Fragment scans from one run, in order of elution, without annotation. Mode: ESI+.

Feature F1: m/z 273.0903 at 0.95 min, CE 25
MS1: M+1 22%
228.1958   72
273.0902   9999

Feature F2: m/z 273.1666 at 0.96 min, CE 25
228.1962   9999

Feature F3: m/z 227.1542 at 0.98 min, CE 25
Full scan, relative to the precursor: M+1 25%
90.9770   216
184.0991   9999
185.1074   970
212.1260   939
227.1505   5229

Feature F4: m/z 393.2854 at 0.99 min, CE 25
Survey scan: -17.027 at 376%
376.2585   9999

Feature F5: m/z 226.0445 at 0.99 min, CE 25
166.0651   360
167.0683   465
183.0912   818
184.0948   1719
211.1225   9999

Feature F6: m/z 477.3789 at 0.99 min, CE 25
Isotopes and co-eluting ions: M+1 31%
102.1279   9999

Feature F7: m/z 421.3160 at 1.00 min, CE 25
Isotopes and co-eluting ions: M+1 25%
376.2585   9999
394.2695   215
421.3171   535

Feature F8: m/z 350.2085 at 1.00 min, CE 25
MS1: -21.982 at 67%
90.9768   512
96.9220   231
151.9509   428
164.0291   621
171.1195   310
244.2268   536
281.9043   210
332.1986   298
333.2799   312
350.2131   9999

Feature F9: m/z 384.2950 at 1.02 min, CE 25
384.3071   9999

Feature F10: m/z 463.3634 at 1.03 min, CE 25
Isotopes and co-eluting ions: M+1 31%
88.1124   9999
463.3654   223

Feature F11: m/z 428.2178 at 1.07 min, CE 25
116.0530   1898
172.1150   3596
362.2571   480
428.2189   9999

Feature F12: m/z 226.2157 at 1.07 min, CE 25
166.0649   1256
167.0683   1814
183.0910   2341
184.0949   7142
211.1225   9999

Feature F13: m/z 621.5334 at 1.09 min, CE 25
621.5338   9999

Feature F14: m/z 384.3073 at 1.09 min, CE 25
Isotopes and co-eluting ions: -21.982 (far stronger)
384.3072   9999

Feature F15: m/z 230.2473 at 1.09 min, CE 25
170.1170   67
212.2369   230
230.2473   9999

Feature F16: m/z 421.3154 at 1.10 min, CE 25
90.9769   110
127.1118   104
376.2587   9999
394.2694   237
421.3175   575

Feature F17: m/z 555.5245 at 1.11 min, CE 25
256.2631   1199
281.2624   392
282.2593   9999
555.5261   8149

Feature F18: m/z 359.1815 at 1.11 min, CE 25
317.1350   55
359.1819   9999

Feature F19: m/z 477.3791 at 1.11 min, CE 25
102.1279   9999

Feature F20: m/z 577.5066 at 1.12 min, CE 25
577.5076   9999

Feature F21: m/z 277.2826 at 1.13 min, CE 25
135.1168   50
259.2053   69
259.2721   108
277.2820   9999

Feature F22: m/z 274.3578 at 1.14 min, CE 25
88.0761   4740
106.0864   6555
256.2632   9999

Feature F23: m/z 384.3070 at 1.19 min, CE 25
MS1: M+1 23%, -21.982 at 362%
384.3072   9999

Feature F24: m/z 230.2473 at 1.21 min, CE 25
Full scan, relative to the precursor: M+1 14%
212.2370   166
230.2473   9999

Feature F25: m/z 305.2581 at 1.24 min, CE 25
90.9768   240
91.0546   1684
92.0579   703
106.9507   534
107.9668   232
176.0655   798
212.2366   1056
213.2401   2149
288.2302   502
305.2584   9999

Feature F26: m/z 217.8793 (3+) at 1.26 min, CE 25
85.0288   8938
135.9260   3047
153.9369   9999
155.0700   2904
156.0728   7321
159.0647   7031
174.0832   6621
176.9522   4542
200.2006   4127
201.1121   9417

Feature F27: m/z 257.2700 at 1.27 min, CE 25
81.0699   75
88.0759   71
91.0546   162
95.0856   84
104.1072   107
109.1011   76
215.1269   146
257.2661   9999

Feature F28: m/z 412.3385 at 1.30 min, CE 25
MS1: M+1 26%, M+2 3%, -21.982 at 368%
412.3383   9999

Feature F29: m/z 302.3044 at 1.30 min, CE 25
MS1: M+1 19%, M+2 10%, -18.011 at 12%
284.2944   88
302.3046   9999

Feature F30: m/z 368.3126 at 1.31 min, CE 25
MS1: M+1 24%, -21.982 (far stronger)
368.3126   9999

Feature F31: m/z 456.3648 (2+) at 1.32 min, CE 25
184.0725   118
456.3651   9999

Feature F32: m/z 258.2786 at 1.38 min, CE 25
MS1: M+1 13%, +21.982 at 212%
240.2684   154
258.2785   9999

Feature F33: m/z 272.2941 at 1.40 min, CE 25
90.9771   107
212.1640   63
254.2473   1283
272.2936   9999

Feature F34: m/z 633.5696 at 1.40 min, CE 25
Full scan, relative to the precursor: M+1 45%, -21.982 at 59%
633.1595   129
633.5698   9999

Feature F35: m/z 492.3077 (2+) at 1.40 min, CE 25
90.9767   650
104.1071   8691
184.0729   9999
220.9338   742
232.9286   608
288.9219   2379
433.2230   722
474.2998   1471
474.4671   845
492.3051   7392

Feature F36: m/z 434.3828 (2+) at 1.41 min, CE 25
80.9481   136
105.0338   248
193.1011   303
194.1038   312
213.7510   126
227.0622   186
301.1393   199
328.3200   604
372.3471   213
434.3830   9999

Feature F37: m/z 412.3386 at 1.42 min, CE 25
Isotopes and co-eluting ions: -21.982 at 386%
371.1625   109
412.3384   9999

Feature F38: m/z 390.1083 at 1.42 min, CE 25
182.0840   707
209.1066   706
284.2942   3412
298.3098   1020
328.3203   9999
372.3448   461
390.1082   9251

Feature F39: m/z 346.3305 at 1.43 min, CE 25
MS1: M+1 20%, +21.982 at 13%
284.2942   831
346.3307   9999

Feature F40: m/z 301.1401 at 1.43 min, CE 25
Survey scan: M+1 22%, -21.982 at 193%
215.0446   77
301.1403   9999

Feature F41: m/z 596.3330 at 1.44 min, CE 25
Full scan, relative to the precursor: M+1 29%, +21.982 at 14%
86.0968   323
124.9998   117
184.0729   9999
596.3350   360

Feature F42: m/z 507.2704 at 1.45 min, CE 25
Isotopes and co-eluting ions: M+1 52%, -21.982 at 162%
89.0599   77
90.9768   74
133.0856   71
146.9815   124
184.0728   176
220.9337   52
507.2707   9999

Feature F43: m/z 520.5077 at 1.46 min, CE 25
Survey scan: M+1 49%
86.0968   221
104.1073   146
184.0729   9999
185.0762   133
264.2680   928
280.2628   455
282.2783   147
502.3245   164
502.4975   1295
520.5084   1020

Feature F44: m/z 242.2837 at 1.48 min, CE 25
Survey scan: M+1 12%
88.0758   67
95.0855   55
106.9506   59
123.0802   65
141.9583   91
159.9689   83
201.2038   148
242.2836   9999

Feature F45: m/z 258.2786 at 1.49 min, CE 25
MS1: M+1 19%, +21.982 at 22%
240.2679   165
258.2786   9999

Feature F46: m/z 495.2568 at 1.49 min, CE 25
104.1071   6923
105.1105   1691
166.0682   1504
184.0729   9999
185.0764   2507
227.0632   4973
269.1102   3969
328.1801   2386
477.3163   1680
495.2545   2400

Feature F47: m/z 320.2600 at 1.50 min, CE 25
272.2843   53
320.2555   9999

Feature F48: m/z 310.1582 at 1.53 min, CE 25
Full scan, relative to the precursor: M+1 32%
90.9770   78
265.2511   77
310.1582   9999

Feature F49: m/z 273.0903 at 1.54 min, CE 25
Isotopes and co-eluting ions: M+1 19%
90.9769   199
129.0177   59
255.2505   95
273.0899   9999

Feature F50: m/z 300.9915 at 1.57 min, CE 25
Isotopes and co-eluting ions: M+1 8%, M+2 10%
100.0762   71
165.9775   404
203.1281   71
236.9199   87
283.2819   5312
300.9915   9999

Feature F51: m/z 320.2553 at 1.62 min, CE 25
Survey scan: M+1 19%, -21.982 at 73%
320.2554   9999

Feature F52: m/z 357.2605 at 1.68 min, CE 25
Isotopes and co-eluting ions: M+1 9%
90.9770   547
220.9340   855
288.9221   334
298.8769   57
357.2599   9999

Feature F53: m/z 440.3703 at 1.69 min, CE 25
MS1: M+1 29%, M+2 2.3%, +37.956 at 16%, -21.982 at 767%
440.3701   9999

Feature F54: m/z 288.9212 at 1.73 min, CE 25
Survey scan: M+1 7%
90.9769   9999
220.9341   5922
261.9606   102
288.9200   169

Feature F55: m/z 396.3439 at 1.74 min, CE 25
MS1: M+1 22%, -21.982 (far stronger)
396.3438   9999

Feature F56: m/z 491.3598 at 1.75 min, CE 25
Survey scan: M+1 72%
86.0966   136
90.9767   149
184.0729   9999
333.1016   131
335.1167   104
351.1110   773
353.1267   153
374.1271   129
491.3530   147

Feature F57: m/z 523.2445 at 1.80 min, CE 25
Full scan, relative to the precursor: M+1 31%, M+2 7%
86.0969   128
104.1072   89
184.0730   7900
185.0764   1889
213.7834   113
505.3481   127
523.2450   9999

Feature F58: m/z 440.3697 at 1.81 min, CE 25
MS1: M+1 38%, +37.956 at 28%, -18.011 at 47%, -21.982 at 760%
90.9768   69
440.3703   9999

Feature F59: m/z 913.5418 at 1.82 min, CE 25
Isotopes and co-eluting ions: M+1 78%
104.1069   196
429.2601   1554
507.2708   9999

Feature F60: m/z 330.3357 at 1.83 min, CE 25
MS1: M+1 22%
312.3258   104
330.3358   9999

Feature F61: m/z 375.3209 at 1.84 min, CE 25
312.3245   1150
313.3286   9999
357.3556   1055

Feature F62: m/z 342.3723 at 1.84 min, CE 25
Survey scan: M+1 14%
85.0288   846
86.0320   195
282.2788   73
342.3721   9999

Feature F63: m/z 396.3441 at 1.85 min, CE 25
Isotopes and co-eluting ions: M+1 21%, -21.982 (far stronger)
396.3439   9999

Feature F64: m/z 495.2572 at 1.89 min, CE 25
88.1124   512
89.0600   488
104.1071   355
133.0857   288
184.0729   532
211.1352   581
227.0632   9999
269.1102   1069
439.2025   297
495.2576   640

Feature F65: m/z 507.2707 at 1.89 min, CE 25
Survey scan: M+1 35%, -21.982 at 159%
359.1831   67
507.2707   9999

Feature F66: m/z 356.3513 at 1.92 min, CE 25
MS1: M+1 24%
338.3405   71
356.3513   9999

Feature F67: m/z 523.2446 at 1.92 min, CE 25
86.0967   329
104.1072   5473
105.1105   1344
184.0730   9999
185.0767   2431
215.7610   120
258.1092   102
340.2924   173
505.3482   1510
523.2460   3828

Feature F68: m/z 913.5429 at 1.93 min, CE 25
104.1072   417
301.1410   316
317.1359   139
429.2600   3506
507.2709   9999

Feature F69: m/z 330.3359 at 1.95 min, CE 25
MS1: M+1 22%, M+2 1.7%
312.3263   91
330.3358   9999

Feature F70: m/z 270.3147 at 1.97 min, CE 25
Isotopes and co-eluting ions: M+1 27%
252.2037   195
270.3147   9999

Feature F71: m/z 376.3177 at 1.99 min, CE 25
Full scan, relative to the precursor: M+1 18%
90.9771   92
376.3174   9999

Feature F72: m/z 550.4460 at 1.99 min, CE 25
86.0968   214
184.0729   9999
256.2629   663
321.2054   162
550.4432   2693

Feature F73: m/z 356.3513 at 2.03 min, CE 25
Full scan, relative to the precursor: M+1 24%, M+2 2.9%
338.3409   80
356.3514   9999

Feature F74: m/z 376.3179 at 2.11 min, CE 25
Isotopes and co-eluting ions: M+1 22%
90.9768   166
376.3173   9999

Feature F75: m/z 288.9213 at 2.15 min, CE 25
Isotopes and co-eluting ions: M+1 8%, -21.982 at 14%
90.9769   9999
220.9340   5800
288.9198   161

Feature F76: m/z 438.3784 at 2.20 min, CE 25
84.0812   175
89.0600   438
133.0858   496
142.0261   138
155.0100   346
239.1485   649
266.2836   9999
284.2942   5219
364.2604   1014
420.2864   3403

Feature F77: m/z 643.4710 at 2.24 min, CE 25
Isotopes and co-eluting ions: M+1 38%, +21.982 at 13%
90.9770   125
318.2110   954
336.2206   2409
348.8955   138
359.2365   146
364.2151   9999
386.9938   112
405.2403   304
421.2085   209
575.1666   243

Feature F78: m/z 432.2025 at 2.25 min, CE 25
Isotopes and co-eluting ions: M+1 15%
89.0598   421
90.9769   366
133.0855   593
177.1118   198
226.1469   553
227.1497   164
301.8107   230
302.2447   9999
336.2186   171
338.2169   166

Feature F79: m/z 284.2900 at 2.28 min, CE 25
89.0599   96
95.0857   88
109.1012   69
133.0851   62
239.1476   70
249.1866   74
266.1822   66
266.2164   66
266.2831   67
284.2941   9999

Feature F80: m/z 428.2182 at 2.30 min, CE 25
90.9766   519
116.0529   4155
172.1151   8022
220.9337   298
362.2561   493
372.1534   394
385.1602   426
386.1690   293
386.2443   370
428.2166   9999

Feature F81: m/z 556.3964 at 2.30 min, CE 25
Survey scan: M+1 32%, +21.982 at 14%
86.0968   408
89.0596   278
90.9766   196
104.1071   9999
122.0713   413
133.0853   247
184.0731   1312
421.2073   309
498.2256   737
556.3945   5688

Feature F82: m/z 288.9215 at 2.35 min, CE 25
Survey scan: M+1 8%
90.9770   9999
220.9341   5981
288.9223   171

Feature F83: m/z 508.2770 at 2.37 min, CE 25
86.0969   385
102.1279   130
104.1072   9999
124.9999   227
167.9794   1123
184.0730   1144
447.2241   2622
508.2784   2489

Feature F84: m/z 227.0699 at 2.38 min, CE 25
84.9601   3704
90.9769   9999
125.9862   1751
143.9965   2833
158.9637   1621
163.0273   902
167.0124   645
169.0883   1339
184.0990   1344
212.1259   3213

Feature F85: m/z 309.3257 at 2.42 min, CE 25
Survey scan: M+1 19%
90.9771   182
309.3257   9999

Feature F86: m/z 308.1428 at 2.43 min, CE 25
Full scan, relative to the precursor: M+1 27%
90.9770   499
308.1425   9999

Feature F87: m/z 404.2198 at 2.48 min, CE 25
78.9590   157
90.9767   185
220.9342   132
336.8026   110
341.3603   230
342.3633   1458
370.2324   135
386.2090   710
386.3911   174
404.2198   9999

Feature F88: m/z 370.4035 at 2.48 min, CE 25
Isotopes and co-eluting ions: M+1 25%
89.0598   95
90.9770   243
133.0857   73
220.9335   118
370.4035   9999

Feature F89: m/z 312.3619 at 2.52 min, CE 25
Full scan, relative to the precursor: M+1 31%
90.9770   175
95.0856   118
164.9200   157
247.9039   103
248.9001   159
265.9135   89
266.9095   146
277.2166   165
295.2260   126
312.3617   9999

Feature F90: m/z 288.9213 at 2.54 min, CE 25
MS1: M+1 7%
90.9769   9999
220.9340   6186
261.9607   102
288.9209   200

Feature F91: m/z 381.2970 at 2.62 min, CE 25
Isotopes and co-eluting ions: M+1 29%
80.9481   460
83.0858   168
90.9767   427
109.1015   281
147.0815   146
173.0966   151
301.8065   288
315.8848   302
359.0267   316
381.2974   9999

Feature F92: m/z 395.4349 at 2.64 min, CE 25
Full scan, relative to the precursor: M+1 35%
81.0702   56
85.0288   58
90.9769   83
95.0860   51
97.1012   54
109.1010   54
123.1169   65
220.9339   57
395.4354   9999

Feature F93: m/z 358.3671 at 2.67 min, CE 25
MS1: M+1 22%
340.3563   90
358.3669   9999

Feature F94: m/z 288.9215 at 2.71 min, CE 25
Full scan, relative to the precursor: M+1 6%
90.9770   9999
220.9341   5580
288.9224   164

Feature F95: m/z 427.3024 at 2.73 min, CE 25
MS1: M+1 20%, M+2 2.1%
90.9769   86
427.3019   9999

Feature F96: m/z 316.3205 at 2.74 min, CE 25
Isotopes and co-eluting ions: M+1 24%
90.9768   984
155.0701   1161
214.9178   2152
232.9277   9062
250.9383   6430
252.8962   1463
255.9442   1465
256.2631   9999
266.8912   1904
270.9057   2455

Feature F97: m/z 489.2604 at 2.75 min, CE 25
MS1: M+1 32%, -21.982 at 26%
341.1700   123
489.2600   9999

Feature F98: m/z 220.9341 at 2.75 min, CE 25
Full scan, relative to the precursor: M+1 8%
81.0702   129
90.9770   9999
95.0859   212
109.1014   101
133.1013   137
161.1322   170
175.1481   148
203.1430   127
203.1788   244

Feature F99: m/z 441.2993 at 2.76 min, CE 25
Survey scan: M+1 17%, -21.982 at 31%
90.9769   953
160.0756   1416
214.2130   612
220.9343   868
312.2206   1017
340.2153   9999
358.2256   1130
373.2101   1157
381.2427   835
441.2938   3728

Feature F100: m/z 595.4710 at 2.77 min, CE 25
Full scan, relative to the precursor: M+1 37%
312.2207   890
340.2154   9999
358.2252   1105
381.2421   1215
400.2733   474
465.2342   1711
466.2373   375
527.2065   421
527.2938   280
595.4707   222

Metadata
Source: Homo sapiens
Instrument: ABI Sciex 6600 TripleTOF
Genotype: circLARP2 knockout
Material: Cultured cells
Strain: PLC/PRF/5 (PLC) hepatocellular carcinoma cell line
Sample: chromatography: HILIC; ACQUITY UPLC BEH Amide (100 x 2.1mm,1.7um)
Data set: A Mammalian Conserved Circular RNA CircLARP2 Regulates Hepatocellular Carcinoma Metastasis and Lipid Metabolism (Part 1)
